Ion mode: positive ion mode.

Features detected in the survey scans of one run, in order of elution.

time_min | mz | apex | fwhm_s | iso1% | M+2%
16.63 | 582.545 | 7.3e1 | 6 | - | -
16.63 | 562.492 | 5.0e1 | 4 | - | -
16.63 | 588.495 | 4.0e1 | 6 | - | -
16.63 | 508.444 | 2.7e1 | 15 | - | -
16.63 | 754.638 | 1.3e1 | 3 | - | -
16.64 | 596.573 | 6.1e1 | 3 | - | -
16.64 | 690.624 | 4.9e1 | 5 | - | -
16.64 | 577.495 | 4.3e1 | 6 | - | -
16.64 | 579.524 | 4.3e1 | 7 | - | -
16.64 | 712.617 | 2.1e1 | 4 | - | -
16.65 | 622.581 | 7.5e1 | 10 | - | -
16.65 | 279.150 | 7.0e1 | 4 | - | -
16.65 | 595.553 | 4.1e1 | 3 | - | -
16.65 | 714.632 | 2.8e1 | 5 | - | -
16.65 | 186.144 | 1.9e1 | 5 | - | -
16.66 | 265.949 | 4.2e1 | 5 | - | -
16.66 | 680.613 | 3.9e1 | 2 | - | -
16.66 | 663.612 | 3.6e1 | 5 | - | -
16.66 | 511.457 | 1.8e1 | 5 | - | -
16.67 | 606.549 | 7.6e1 | 4 | - | -
16.67 | 552.504 | 6.3e1 | 10 | - | -
16.67 | 644.558 | 4.4e1 | 3 | - | -
16.67 | 676.618 | 4.4e1 | 3 | - | -
16.67 | 546.452 | 3.3e1 | 4 | - | -
16.67 | 486.463 | 1.4e1 | 4 | - | -
16.68 | 783.523 | 5.4e1 | 3 | - | -
16.68 | 591.514 | 4.8e1 | 20 | - | -
16.68 | 649.587 | 4.4e1 | 4 | - | -
16.68 | 525.488 | 2.5e1 | 2 | - | -
16.68 | 689.622 | 2.2e1 | 4 | - | -
16.68 | 622.571 | 8.0e1 | 15 | 44 | -
16.68 | 607.537 | 5.9e1 | 7 | - | -
16.68 | 662.598 | 5.8e1 | 9 | - | -
16.68 | 712.630 | 2.6e1 | 4 | - | -
16.68 | 693.648 | 2.5e1 | 7 | - | -
16.69 | 568.530 | 6.4e1 | 7 | - | -
16.69 | 273.158 | 4.2e1 | 3 | - | -
16.69 | 673.584 | 2.9e1 | 5 | - | -
16.69 | 496.456 | 2.6e1 | 7 | - | -
16.69 | 641.517 | 2.6e1 | 4 | - | -
16.69 | 523.454 | 2.2e1 | 7 | - | -
16.69 | 485.319 | 1.7e1 | 4 | - | -
16.70 | 596.557 | 6.7e1 | 4 | - | -
16.70 | 567.509 | 4.1e1 | 3 | - | -
16.70 | 158.966 | 3.9e1 | 6 | - | -
16.70 | 651.619 | 2.9e1 | 4 | - | -
16.70 | 539.495 | 2.8e1 | 8 | - | -
16.70 | 557.475 | 2.6e1 | 5 | - | -
16.70 | 521.446 | 1.6e1 | 5 | - | -
16.70 | 217.100 | 1.6e1 | 5 | - | -
16.70 | 497.465 | 1.4e1 | 4 | - | -
16.71 | 664.609 | 6.9e1 | 3 | - | -
16.71 | 630.540 | 5.5e1 | 10 | - | -
16.71 | 682.581 | 3.3e1 | 7 | - | -
16.71 | 704.638 | 3.2e1 | 4 | - | -
16.71 | 720.673 | 3.0e1 | 9 | - | -
16.71 | 697.574 | 1.7e1 | 7 | - | -
16.72 | 594.546 | 7.9e1 | 12 | - | -
16.72 | 265.955 | 6.1e1 | 5 | - | -
16.72 | 635.565 | 5.0e1 | 15 | - | -
16.72 | 690.611 | 4.4e1 | 6 | - | -
16.72 | 659.568 | 3.4e1 | 6 | - | -
16.72 | 603.515 | 3.4e1 | 9 | - | -
16.72 | 661.590 | 3.3e1 | 4 | - | -
16.72 | 430.891 | 1.7e1 | 2 | - | -
16.72 | 102.083 | 1.4e1 | 6 | - | -
16.73 | 566.516 | 7.7e1 | 20 | - | -
16.73 | 554.527 | 5.0e1 | 9 | - | -
16.73 | 273.154 | 4.5e1 | 6 | - | -
16.73 | 702.618 | 3.4e1 | 3 | - | -
16.73 | 603.503 | 3.3e1 | 7 | - | -
16.73 | 146.982 | 3.2e1 | 31 | - | -
16.73 | 561.473 | 2.9e1 | 4 | - | -
16.73 | 469.897 | 1.9e1 | 5 | - | -
16.73 | 632.558 | 6.6e1 | 9 | - | -
16.73 | 631.538 | 4.1e1 | 5 | - | -
16.73 | 589.504 | 3.9e1 | 9 | - | -
16.73 | 657.551 | 3.0e1 | 7 | - | -
16.73 | 684.581 | 3.0e1 | 4 | - | -
16.73 | 514.493 | 2.5e1 | 6 | - | -
16.73 | 668.563 | 2.4e1 | 4 | - | -
16.73 | 698.587 | 2.3e1 | 6 | - | -
16.73 | 482.443 | 1.5e1 | 4 | - | -
16.74 | 619.552 | 4.3e1 | 7 | - | -
16.74 | 524.482 | 3.9e1 | 4 | - | -
16.74 | 703.627 | 3.1e1 | 4 | - | -
16.74 | 535.448 | 2.8e1 | 7 | - | -
16.74 | 466.382 | 1.7e1 | 3 | - | -
16.75 | 567.520 | 4.5e1 | 12 | - | -
16.75 | 546.461 | 3.8e1 | 5 | - | -
16.75 | 215.118 | 3.5e1 | 5 | - | -
16.75 | 498.463 | 2.8e1 | 8 | - | -
16.75 | 686.596 | 2.8e1 | 7 | - | -
16.75 | 570.558 | 2.6e1 | 7 | - | -
16.76 | 582.538 | 6.8e1 | 3 | - | -
16.76 | 646.573 | 6.5e1 | 23 | - | -
16.76 | 644.545 | 5.0e1 | 4 | - | -
16.76 | 607.554 | 4.9e1 | 4 | - | -
16.76 | 593.537 | 4.5e1 | 7 | - | -
16.76 | 553.513 | 3.7e1 | 4 | - | -
16.76 | 614.530 | 3.7e1 | 4 | - | -
16.76 | 565.510 | 3.6e1 | 4 | - | -
16.76 | 714.637 | 3.0e1 | 6 | - | -
16.77 | 678.618 | 5.2e1 | 10 | - | -
16.77 | 670.571 | 3.7e1 | 15 | - | -
16.77 | 615.507 | 3.3e1 | 5 | - | -
16.77 | 673.566 | 3.2e1 | 4 | - | -
16.77 | 679.639 | 3.0e1 | 5 | - | -
16.77 | 508.458 | 2.4e1 | 4 | - | -
16.77 | 532.453 | 2.3e1 | 8 | - | -
16.77 | 401.910 | 1.9e1 | 7 | - | -
16.78 | 602.528 | 4.8e1 | 4 | - | -
16.78 | 577.499 | 4.1e1 | 11 | - | -
16.78 | 560.471 | 3.8e1 | 12 | - | -
16.78 | 649.577 | 3.2e1 | 4 | - | -
16.78 | 691.623 | 2.8e1 | 3 | - | -
16.78 | 485.331 | 1.9e1 | 2 | - | -
16.79 | 636.582 | 7.0e1 | 4 | - | -
16.79 | 538.494 | 6.2e1 | 10 | - | -
16.79 | 672.578 | 4.6e1 | 4 | - | -
16.79 | 633.563 | 4.6e1 | 7 | - | -
16.79 | 617.523 | 3.6e1 | 7 | - | -
16.79 | 621.392 | 3.6e1 | 8 | - | -
16.79 | 563.487 | 3.5e1 | 13 | - | -
16.79 | 509.442 | 2.0e1 | 6 | - | -
16.79 | 702.631 | 3.6e1 | 3 | - | -
16.79 | 821.459 | 2.7e1 | 3 | - | -
16.80 | 540.499 | 4.3e1 | 6 | - | -
16.80 | 526.492 | 4.2e1 | 8 | - | -
16.80 | 583.566 | 2.6e1 | 4 | - | -
16.80 | 182.183 | 2.5e1 | 4 | - | -
16.80 | 641.540 | 2.3e1 | 5 | - | -
16.81 | 550.495 | 5.8e1 | 7 | - | -
16.81 | 647.574 | 4.3e1 | 9 | - | -
16.81 | 680.644 | 3.6e1 | 5 | - | -
16.81 | 696.591 | 3.2e1 | 5 | - | -
16.81 | 103.961 | 2.0e1 | 11 | - | -
16.81 | 545.455 | 1.4e1 | 4 | - | -
16.81 | 136.023 | 1.4e1 | 6 | - | -
16.82 | 616.531 | 5.4e1 | 8 | - | -
16.82 | 548.466 | 4.7e1 | 9 | - | -
16.82 | 692.638 | 4.2e1 | 6 | - | -
16.82 | 512.484 | 3.7e1 | 10 | - | -
16.82 | 534.462 | 3.5e1 | 15 | - | -
16.82 | 556.520 | 3.4e1 | 4 | - | -
16.82 | 558.457 | 2.7e1 | 12 | - | -
16.82 | 544.447 | 1.7e1 | 5 | - | -
16.83 | 618.549 | 6.8e1 | 7 | - | -
16.83 | 648.587 | 6.5e1 | 7 | 66 | -
16.83 | 595.554 | 4.6e1 | 11 | - | -
16.83 | 716.645 | 3.4e1 | 7 | - | -
16.83 | 627.518 | 2.3e1 | 4 | - | -
16.83 | 102.094 | 1.8e1 | 6 | - | -
16.84 | 590.523 | 6.6e1 | 8 | - | -
16.84 | 607.545 | 5.9e1 | 4 | - | -
16.84 | 624.585 | 5.7e1 | 6 | - | -
16.84 | 509.452 | 2.1e1 | 3 | - | -
16.84 | 197.970 | 1.6e1 | 5 | - | -
16.84 | 650.602 | 6.6e1 | 7 | - | -
16.84 | 658.558 | 6.1e1 | 4 | - | -
16.84 | 427.263 | 4.4e1 | 7 | - | -
16.84 | 575.482 | 3.9e1 | 13 | - | -
16.84 | 551.488 | 3.6e1 | 7 | - | -
16.84 | 545.424 | 2.1e1 | 3 | - | -
16.84 | 683.563 | 2.1e1 | 6 | - | -
16.85 | 604.535 | 8.2e1 | 14 | - | -
16.85 | 564.503 | 6.5e1 | 18 | - | -
16.85 | 510.466 | 3.1e1 | 6 | - | -
16.85 | 569.538 | 3.0e1 | 4 | - | -
16.85 | 585.460 | 2.5e1 | 13 | - | -
16.85 | 685.581 | 2.2e1 | 5 | - | -
16.86 | 605.534 | 5.7e1 | 4 | - | -
16.86 | 662.607 | 5.5e1 | 7 | - | -
16.86 | 393.274 | 4.3e1 | 6 | - | -
16.86 | 672.585 | 3.9e1 | 7 | - | -
16.87 | 594.552 | 8.2e1 | 11 | - | -
16.87 | 619.540 | 5.4e1 | 10 | - | -
16.87 | 704.618 | 4.9e1 | 4 | - | -
16.87 | 414.249 | 4.3e1 | 7 | - | -
16.87 | 600.488 | 3.9e1 | 3 | - | -
16.87 | 229.134 | 3.3e1 | 15 | - | -
16.87 | 561.463 | 2.9e1 | 5 | - | -
16.87 | 542.521 | 2.1e1 | 6 | - | -
16.87 | 543.419 | 2.0e1 | 4 | - | -
16.88 | 632.558 | 6.7e1 | 8 | - | -
16.88 | 650.610 | 5.4e1 | 5 | - | -
16.88 | 644.562 | 4.9e1 | 10 | - | -
16.88 | 635.572 | 4.4e1 | 14 | - | -
16.88 | 615.513 | 3.1e1 | 6 | - | -
16.88 | 362.916 | 1.4e1 | 5 | - | -
16.89 | 562.491 | 5.5e1 | 4 | - | -
16.89 | 524.482 | 4.5e1 | 9 | - | -
16.89 | 215.121 | 3.1e1 | 4 | - | -
16.89 | 514.501 | 1.7e1 | 4 | - | -
16.90 | 609.560 | 5.4e1 | 11 | - | -
16.90 | 660.584 | 5.0e1 | 8 | - | -
16.90 | 629.516 | 3.8e1 | 7 | - | -
16.90 | 603.519 | 3.7e1 | 5 | - | -
16.90 | 577.514 | 3.5e1 | 4 | - | -
16.90 | 705.639 | 2.4e1 | 10 | - | -
